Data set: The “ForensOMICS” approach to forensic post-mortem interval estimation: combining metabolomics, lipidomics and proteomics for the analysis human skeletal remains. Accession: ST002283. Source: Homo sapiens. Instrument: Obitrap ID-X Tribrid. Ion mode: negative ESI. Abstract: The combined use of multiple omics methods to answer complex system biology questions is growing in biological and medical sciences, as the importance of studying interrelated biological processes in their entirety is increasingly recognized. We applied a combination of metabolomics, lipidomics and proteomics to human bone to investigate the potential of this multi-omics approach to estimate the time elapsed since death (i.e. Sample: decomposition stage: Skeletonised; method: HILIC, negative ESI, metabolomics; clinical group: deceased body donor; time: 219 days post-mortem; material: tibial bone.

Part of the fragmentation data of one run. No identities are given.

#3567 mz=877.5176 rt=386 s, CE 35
(831.656, 66)
(710.934, 28)
(699.559, 66)
(493.362, 25)
(416.072, 29)
(271.800, 25)
(174.955, 100)
(146.960, 79)
(122.091, 19)
(112.073, 16)
(104.927, 19)

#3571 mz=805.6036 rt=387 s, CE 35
(760.602, 100)
(646.556, 11)
(628.520, 29)
(627.517, 7)
(565.475, 9)
(535.464, 20)
(534.462, 5)
(517.453, 20)
(516.450, 12)
(168.113, 5)

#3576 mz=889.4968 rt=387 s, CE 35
(866.416, 91)
(821.506, 100)
(752.481, 86)
(544.096, 84)
(453.051, 78)
(418.858, 79)
(236.032, 72)
(215.940, 69)
(173.830, 66)
(144.171, 60)
(126.831, 56)
(112.985, 92)
(110.019, 63)
(95.040, 40)

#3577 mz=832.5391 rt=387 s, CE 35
(786.617, 100)
(786.446, 37)
(561.811, 12)
(561.481, 21)
(543.469, 38)
(305.342, 12)
(227.879, 11)
(165.907, 10)
(159.053, 10)
(129.975, 14)
(129.045, 8)
(114.069, 9)
(111.887, 8)
(107.965, 7)
(101.066, 7)
(99.966, 6)

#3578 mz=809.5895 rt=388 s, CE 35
(809.590, 67)
(773.612, 100)
(564.472, 12)
(534.462, 38)
(516.451, 47)
(425.275, 6)
(364.356, 5)
(186.123, 6)
(168.113, 7)
(130.086, 7)

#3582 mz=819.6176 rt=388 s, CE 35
(785.612, 9)
(775.619, 100)
(774.614, 5)
(566.477, 9)
(565.474, 9)
(560.477, 4)
(536.468, 16)
(535.464, 15)
(534.462, 5)
(518.456, 17)
(517.454, 16)
(516.451, 6)
(365.360, 4)
(186.123, 4)
(168.113, 7)
(130.086, 5)

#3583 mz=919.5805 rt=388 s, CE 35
(741.605, 71)
(548.593, 44)
(433.722, 36)
(249.915, 36)
(191.142, 36)
(158.975, 100)
(156.053, 30)
(144.898, 24)
(139.887, 36)
(115.920, 41)
(100.933, 60)
(97.895, 20)

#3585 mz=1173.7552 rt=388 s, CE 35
(1173.755, 100)
(1117.692, 2)
(1099.235, 1)
(1016.756, 1)
(955.591, 2)
(895.568, 2)
(729.726, 1)
(677.401, 1)
(605.383, 3)
(459.983, 1)
(459.237, 2)
(389.662, 1)
(387.215, 4)
(311.162, 1)
(277.179, 4)
(257.153, 15)
(240.198, 1)
(205.988, 1)

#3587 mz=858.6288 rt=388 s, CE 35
(794.556, 12)
(773.613, 100)
(579.708, 4)
(564.472, 27)
(534.462, 36)
(516.451, 37)
(425.276, 5)
(397.998, 5)
(168.113, 7)

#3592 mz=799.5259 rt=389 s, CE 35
(786.285, 36)
(594.750, 38)
(542.859, 38)
(436.202, 32)
(337.269, 32)
(222.249, 34)
(216.863, 26)
(193.070, 34)
(161.014, 24)
(112.985, 26)
(112.981, 21)
(96.959, 100)
(94.017, 17)

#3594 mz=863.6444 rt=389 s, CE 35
(773.613, 100)
(564.469, 10)
(534.461, 22)
(531.829, 10)
(524.607, 8)
(516.451, 28)
(360.242, 8)
(349.901, 9)
(342.413, 8)
(305.255, 8)
(250.153, 8)
(233.954, 8)
(194.863, 8)
(178.868, 7)
(177.913, 7)
(163.935, 7)
(147.177, 8)
(142.035, 7)

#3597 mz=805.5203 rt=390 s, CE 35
(759.602, 100)
(645.558, 10)
(627.518, 56)
(564.472, 15)
(534.462, 29)
(516.451, 35)
(411.259, 5)
(397.282, 5)
(298.248, 5)
(186.123, 5)
(168.113, 5)

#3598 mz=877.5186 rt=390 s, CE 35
(831.656, 68)
(741.607, 53)
(699.556, 100)
(646.766, 50)
(511.374, 45)
(395.258, 41)
(349.122, 47)
(337.150, 45)
(325.001, 40)
(174.955, 87)
(104.893, 25)
(102.981, 26)
(100.933, 34)

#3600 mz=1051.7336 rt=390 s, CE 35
(977.206, 100)
(828.556, 73)
(630.191, 71)
(510.605, 86)
(498.495, 76)
(459.134, 74)
(406.496, 75)
(400.027, 70)
(386.179, 76)
(360.024, 72)
(281.774, 72)
(187.128, 66)
(159.058, 59)
(147.166, 61)
(121.142, 59)
(110.093, 43)

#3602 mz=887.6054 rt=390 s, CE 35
(887.605, 12)
(773.613, 23)
(534.462, 6)
(516.452, 6)
(112.985, 100)

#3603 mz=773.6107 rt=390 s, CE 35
(773.613, 78)
(727.544, 17)
(727.478, 67)
(713.560, 37)
(595.383, 100)
(594.381, 26)
(564.473, 19)
(535.259, 18)
(534.461, 36)
(522.710, 21)
(516.452, 41)
(463.287, 42)
(462.284, 26)
(446.373, 20)
(305.091, 16)
(143.032, 12)
(104.899, 10)
(100.933, 19)

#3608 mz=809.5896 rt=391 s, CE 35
(809.589, 73)
(773.613, 100)
(564.472, 14)
(534.461, 41)
(516.451, 42)
(433.377, 4)
(425.274, 7)
(364.356, 5)
(186.123, 5)
(168.113, 6)
(130.086, 8)

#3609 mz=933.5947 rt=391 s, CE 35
(158.975, 100)
(115.920, 53)
(100.933, 94)
(99.925, 6)

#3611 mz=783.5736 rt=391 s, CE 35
(783.574, 66)
(747.597, 100)
(647.333, 6)
(538.456, 13)
(508.446, 37)
(494.730, 5)
(490.435, 44)
(476.370, 5)
(430.517, 6)
(425.273, 6)
(408.849, 6)
(340.310, 6)
(291.734, 5)
(259.164, 5)
(181.983, 5)
(176.230, 5)
(130.087, 10)

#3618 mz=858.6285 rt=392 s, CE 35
(773.612, 100)
(564.472, 18)
(534.461, 38)
(516.450, 34)
(425.275, 5)
(186.123, 7)
(168.113, 7)
(130.086, 9)

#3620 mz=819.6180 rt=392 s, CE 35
(773.612, 100)
(564.471, 20)
(534.461, 32)
(516.450, 33)
(425.274, 5)
(364.356, 5)
(186.123, 5)
(168.113, 8)
(130.086, 6)

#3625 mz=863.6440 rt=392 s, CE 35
(823.431, 9)
(773.613, 100)
(720.368, 11)
(713.024, 9)
(564.471, 23)
(534.462, 20)
(516.451, 54)
(503.563, 9)
(335.728, 9)
(264.280, 11)
(177.857, 7)
(168.113, 12)
(148.139, 6)
(135.090, 7)
(127.898, 6)
(127.867, 6)

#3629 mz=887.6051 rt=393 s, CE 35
(887.606, 9)
(885.345, 4)
(816.014, 4)
(773.756, 5)
(773.612, 22)
(567.342, 4)
(556.771, 4)
(534.460, 7)
(516.450, 6)
(466.948, 4)
(112.985, 100)

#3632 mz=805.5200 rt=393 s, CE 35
(759.608, 62)
(652.617, 7)
(627.518, 100)
(565.304, 7)
(552.451, 7)
(534.462, 12)
(516.451, 9)
(336.898, 7)
(241.225, 7)
(132.128, 6)
(122.064, 4)
(96.981, 4)

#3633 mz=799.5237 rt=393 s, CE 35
(257.169, 91)
(241.789, 100)
(241.176, 99)
(168.951, 79)
(159.969, 79)
(154.000, 82)
(142.054, 80)
(141.930, 67)
(132.941, 74)
(126.893, 71)
(115.072, 61)

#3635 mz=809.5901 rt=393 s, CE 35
(809.589, 74)
(773.612, 100)
(564.471, 17)
(534.461, 42)
(516.451, 41)
(433.377, 4)
(425.274, 7)
(364.356, 5)
(186.123, 5)
(168.113, 7)
(130.086, 7)

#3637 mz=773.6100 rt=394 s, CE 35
(773.611, 19)
(727.480, 20)
(713.557, 100)
(595.383, 28)
(594.381, 10)
(564.471, 9)
(538.290, 5)
(516.452, 6)
(463.287, 12)
(462.283, 6)
(446.373, 12)
(428.284, 5)
(267.232, 8)
(254.198, 5)
(168.042, 17)
(158.975, 5)
(100.933, 6)

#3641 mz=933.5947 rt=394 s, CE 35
(537.326, 4)
(158.975, 100)
(115.920, 57)
(100.933, 69)
(99.925, 6)

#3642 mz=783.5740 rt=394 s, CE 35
(783.573, 77)
(747.597, 100)
(647.336, 5)
(538.456, 13)
(508.446, 57)
(490.435, 47)
(425.274, 10)
(407.362, 8)
(338.342, 5)
(186.123, 8)
(168.113, 9)
(130.086, 8)

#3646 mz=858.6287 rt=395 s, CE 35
(794.559, 5)
(773.613, 100)
(773.533, 5)
(587.465, 4)
(564.472, 25)
(534.461, 33)
(516.451, 44)
(168.113, 7)
(130.086, 6)

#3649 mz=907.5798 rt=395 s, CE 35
(812.172, 33)
(799.079, 41)
(788.485, 34)
(617.830, 38)
(521.905, 33)
(303.690, 29)
(263.065, 28)
(198.958, 25)
(159.974, 30)
(158.974, 100)
(115.920, 42)
(104.872, 19)
(101.933, 18)
(100.933, 67)

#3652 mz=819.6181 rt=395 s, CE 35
(774.615, 100)
(565.475, 14)
(564.471, 5)
(535.465, 24)
(534.461, 9)
(517.454, 23)
(516.450, 9)
(186.123, 4)
(168.113, 5)
(130.086, 5)

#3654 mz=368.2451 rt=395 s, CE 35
(335.239, 19)
(324.091, 100)
(296.097, 61)
(224.076, 60)
(210.956, 20)
(199.045, 21)
(183.050, 30)
(147.949, 15)
(94.956, 15)

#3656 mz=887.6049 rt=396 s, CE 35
(773.616, 18)
(357.422, 8)
(196.887, 6)
(167.960, 6)
(159.858, 5)
(139.007, 7)
(112.985, 100)
(95.903, 4)

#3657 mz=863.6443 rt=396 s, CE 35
(773.613, 100)
(659.507, 34)
(652.217, 19)
(564.475, 31)
(534.461, 22)
(516.448, 29)
(323.096, 27)
(259.143, 20)
(240.028, 17)
(232.978, 17)
(227.200, 23)
(226.767, 16)
(116.096, 15)
(111.934, 11)
(105.021, 12)
(98.077, 11)
(96.125, 12)
(90.065, 15)

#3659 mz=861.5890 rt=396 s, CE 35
(661.489, 38)
(604.504, 42)
(442.812, 37)
(358.238, 42)
(312.744, 37)
(170.055, 33)
(154.126, 30)
(151.198, 31)
(112.985, 100)
(103.989, 21)
(101.992, 24)
(98.930, 20)

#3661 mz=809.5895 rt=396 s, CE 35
(809.590, 76)
(773.613, 100)
(564.472, 14)
(534.462, 42)
(516.451, 41)
(433.377, 4)
(425.274, 7)
(364.357, 5)
(186.123, 6)
(168.113, 9)
(130.086, 7)

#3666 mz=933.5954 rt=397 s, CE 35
(626.166, 5)
(412.227, 5)
(391.326, 5)
(303.359, 6)
(158.974, 100)
(115.920, 61)
(100.933, 60)
(99.925, 6)

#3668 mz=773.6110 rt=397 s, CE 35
(727.478, 20)
(713.557, 100)
(595.383, 30)
(552.457, 5)
(544.609, 6)
(535.884, 5)
(463.288, 19)
(462.285, 18)
(441.697, 5)
(406.897, 5)
(380.154, 5)
(290.278, 6)
(175.006, 4)
(168.042, 17)
(158.974, 11)
(141.073, 4)
(132.885, 4)
(100.933, 4)

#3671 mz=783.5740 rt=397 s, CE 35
(783.574, 79)
(760.008, 10)
(747.596, 100)
(599.578, 9)
(538.455, 13)
(508.446, 31)
(490.436, 50)
(485.945, 9)
(403.767, 10)
(219.041, 8)
(206.826, 8)
(131.965, 8)
(115.012, 6)
(93.883, 5)

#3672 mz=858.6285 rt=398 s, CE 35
(794.561, 18)
(773.613, 100)
(730.380, 12)
(654.783, 9)
(564.475, 14)
(534.462, 39)
(516.452, 32)
(501.199, 10)
(373.137, 9)
(136.994, 7)

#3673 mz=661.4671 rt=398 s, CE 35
(661.467, 100)
(615.393, 21)
(516.253, 6)
(483.298, 11)
(482.300, 6)
(451.723, 6)
(350.257, 6)
(307.763, 6)
(287.143, 6)
(135.030, 17)
(78.958, 6)

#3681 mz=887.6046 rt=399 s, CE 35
(773.615, 29)
(408.944, 20)
(397.314, 20)
(337.382, 20)
(298.814, 18)
(265.705, 17)
(189.024, 16)
(119.911, 14)
(112.985, 100)
(106.857, 11)
(104.905, 12)
(100.048, 11)
(98.054, 10)

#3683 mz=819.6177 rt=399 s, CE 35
(774.616, 100)
(565.475, 11)
(535.465, 22)
(534.460, 9)
(517.453, 24)
(516.450, 11)
(186.123, 5)
(168.113, 8)
(130.086, 8)

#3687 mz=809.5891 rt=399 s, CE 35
(809.589, 76)
(773.612, 100)
(564.472, 17)
(534.461, 47)
(516.451, 50)
(425.275, 6)
(364.357, 5)
(168.113, 7)
(130.086, 8)

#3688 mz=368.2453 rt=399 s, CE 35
(328.975, 19)
(324.091, 100)
(296.097, 58)
(268.067, 23)
(230.047, 21)
(224.076, 62)
(156.998, 22)
(84.993, 20)
(74.079, 18)
(70.089, 22)
(70.047, 20)

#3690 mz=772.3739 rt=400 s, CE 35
(743.185, 10)
(726.478, 67)
(725.891, 9)
(594.381, 100)
(563.532, 11)
(517.582, 11)
(462.285, 73)
(420.771, 10)
(337.047, 9)
(285.319, 11)
(158.974, 40)
(135.079, 6)
(126.050, 6)
(119.917, 7)
(115.920, 13)
(114.107, 6)
(107.980, 6)
(100.933, 35)

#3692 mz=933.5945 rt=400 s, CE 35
(772.711, 13)
(653.909, 13)
(552.569, 11)
(414.811, 11)
(394.194, 13)
(267.274, 11)
(262.106, 11)
(158.974, 96)
(147.865, 10)
(127.084, 8)
(117.886, 8)
(115.920, 56)
(104.896, 7)
(102.007, 7)
(100.933, 100)

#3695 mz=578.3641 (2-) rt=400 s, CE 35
(1016.803, 10)
(916.982, 11)
(786.548, 9)
(669.321, 10)
(659.577, 9)
(452.450, 10)
(397.755, 9)
(393.273, 9)
(354.825, 11)
(289.588, 10)
(263.018, 8)
(256.078, 10)
(246.022, 9)
(205.727, 8)
(187.528, 9)
(178.430, 8)
(173.408, 100)
(116.050, 82)

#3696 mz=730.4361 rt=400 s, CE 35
(685.439, 100)
(595.387, 60)
(553.341, 82)
(552.337, 16)
(463.290, 72)
(462.288, 36)
(380.939, 9)
(376.240, 11)
(375.238, 10)
(267.260, 9)
(247.146, 10)
(158.976, 15)
(149.096, 9)
(147.181, 9)
(100.933, 14)

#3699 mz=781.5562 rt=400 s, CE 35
(747.596, 100)
(715.937, 39)
(490.827, 43)
(490.433, 50)
(297.875, 39)
(197.004, 34)
(139.863, 25)
(119.940, 25)
(115.928, 23)
(104.897, 41)
(101.848, 19)
(90.059, 21)

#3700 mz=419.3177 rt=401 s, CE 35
(396.681, 36)
(369.965, 36)
(357.281, 98)
(325.967, 33)
(148.956, 54)
(148.949, 45)
(89.024, 100)

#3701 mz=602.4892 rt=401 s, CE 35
(597.889, 86)
(576.396, 83)
(547.347, 100)
(544.985, 92)
(441.857, 88)
(321.391, 80)
(300.362, 82)
(249.893, 99)
(240.115, 86)
(229.841, 74)
(183.966, 80)

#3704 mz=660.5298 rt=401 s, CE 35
(660.529, 82)
(614.392, 62)
(541.781, 7)
(482.296, 58)
(481.297, 20)
(480.296, 18)
(455.896, 8)
(448.316, 70)
(351.725, 7)
(253.216, 9)
(241.216, 10)
(240.174, 8)
(222.087, 54)
(188.955, 7)
(180.077, 100)
(138.066, 32)
(111.074, 7)

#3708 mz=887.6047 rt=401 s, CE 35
(819.444, 30)
(789.041, 30)
(734.879, 33)
(716.219, 34)
(425.269, 29)
(377.711, 36)
(239.264, 26)
(154.069, 23)
(146.825, 27)
(129.107, 18)
(115.138, 18)
(112.985, 100)
(104.905, 18)
(100.933, 18)
(92.091, 13)

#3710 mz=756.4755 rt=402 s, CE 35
(688.489, 100)
(273.827, 8)
(255.231, 25)
(253.216, 72)
(227.200, 9)
(118.907, 6)
(112.985, 7)
(102.965, 5)
(100.933, 7)
(84.946, 4)

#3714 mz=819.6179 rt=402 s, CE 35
(773.612, 100)
(564.472, 21)
(534.461, 35)
(516.451, 39)
(364.357, 5)
(168.113, 4)
(130.086, 5)

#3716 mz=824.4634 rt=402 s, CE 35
(756.475, 47)
(751.942, 22)
(688.489, 100)
(558.153, 21)
(401.219, 21)
(311.072, 20)
(255.231, 41)
(253.215, 86)
(206.086, 20)
(91.858, 12)

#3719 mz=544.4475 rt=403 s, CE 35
(498.306, 100)
(480.295, 63)
(375.237, 11)
(319.657, 5)
(237.962, 5)
(211.063, 5)
(184.043, 12)
(162.159, 6)
(124.988, 6)

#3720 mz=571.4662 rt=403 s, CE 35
(531.843, 81)
(525.331, 100)
(498.886, 73)
(412.229, 82)
(395.940, 74)
(393.232, 77)
(294.721, 66)
(274.992, 67)
(271.704, 67)
(145.089, 75)
(144.176, 79)
(137.145, 84)

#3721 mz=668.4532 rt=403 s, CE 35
(592.369, 19)
(546.289, 21)
(447.366, 21)
(158.974, 87)
(115.920, 20)
(112.985, 25)
(105.002, 22)
(100.933, 100)

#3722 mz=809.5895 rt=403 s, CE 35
(809.589, 70)
(802.649, 8)
(773.613, 100)
(631.526, 8)
(611.705, 7)
(595.766, 6)
(564.473, 16)
(534.462, 34)
(516.450, 44)
(200.950, 6)
(196.775, 6)
(130.086, 5)
(118.963, 5)

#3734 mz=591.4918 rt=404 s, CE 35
(588.539, 86)
(334.195, 96)
(139.044, 86)
(130.969, 89)
(112.932, 74)
(84.009, 100)

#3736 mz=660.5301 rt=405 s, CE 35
(660.531, 76)
(657.533, 7)
(614.393, 54)
(482.296, 61)
(481.297, 26)
(480.295, 21)
(464.284, 8)
(448.316, 88)
(327.012, 7)
(253.217, 8)
(222.087, 61)
(194.001, 8)
(180.077, 100)
(166.851, 7)
(147.828, 7)
(138.067, 50)
(105.990, 8)
(81.030, 6)

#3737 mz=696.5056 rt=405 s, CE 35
(660.529, 100)
(450.471, 6)
(448.316, 33)
(420.280, 6)
(388.297, 8)
(318.048, 5)
(222.087, 53)
(180.077, 61)
(158.974, 8)
(147.178, 5)
(138.066, 25)
(121.870, 6)
(112.141, 5)
(100.933, 9)

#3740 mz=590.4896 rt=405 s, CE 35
(590.489, 100)
(571.123, 27)
(541.820, 24)
(354.326, 23)
(328.282, 25)
(319.145, 27)
(184.007, 25)
(101.971, 21)
(99.856, 20)
(80.916, 36)

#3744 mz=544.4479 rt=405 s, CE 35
(544.448, 9)
(526.634, 5)
(498.306, 100)
(487.929, 5)
(480.295, 56)
(470.098, 6)
(391.231, 7)
(375.237, 7)
(373.183, 5)
(298.849, 6)
(294.985, 5)
(291.729, 5)
(277.876, 5)
(219.216, 5)
(170.892, 5)
(164.203, 5)
(123.877, 5)
(104.066, 5)

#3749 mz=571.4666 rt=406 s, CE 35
(525.329, 100)
(393.232, 57)
(392.237, 70)
(391.233, 79)
(273.903, 52)
(265.851, 71)
(221.147, 55)
(147.940, 52)

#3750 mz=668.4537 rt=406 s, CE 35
(665.933, 6)
(541.593, 7)
(228.184, 7)
(158.975, 83)
(158.099, 6)
(140.887, 6)
(123.898, 6)
(115.920, 43)
(112.985, 33)
(104.931, 6)
(100.933, 100)

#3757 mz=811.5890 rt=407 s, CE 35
(353.147, 82)
(286.717, 76)
(241.215, 98)
(211.081, 63)
(192.213, 67)
(156.912, 63)
(147.815, 62)
(127.009, 50)
(112.985, 100)
(98.873, 49)
(96.959, 54)
(91.867, 39)

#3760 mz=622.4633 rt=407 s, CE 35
(558.759, 12)
(360.315, 14)
(290.707, 13)
(251.245, 12)
(177.161, 14)
(112.985, 100)
(83.047, 12)

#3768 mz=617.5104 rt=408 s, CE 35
(571.511, 100)
(571.347, 38)
(555.316, 4)
(481.297, 44)
(480.295, 13)
(463.288, 5)
(315.272, 5)
(272.230, 5)
(271.226, 5)
(226.225, 4)
(225.221, 4)

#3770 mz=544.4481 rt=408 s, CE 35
(511.710, 7)
(498.306, 100)
(485.325, 6)
(480.295, 87)
(462.288, 6)
(391.233, 7)
(375.238, 14)
(285.759, 7)
(279.916, 6)
(210.964, 5)
(169.196, 6)
(157.053, 6)

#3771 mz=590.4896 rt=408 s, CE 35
(590.490, 100)
(556.200, 12)
(472.265, 11)
(357.063, 11)
(297.690, 11)
(140.014, 11)
(120.973, 12)
(114.131, 11)
(101.133, 11)
(87.093, 13)
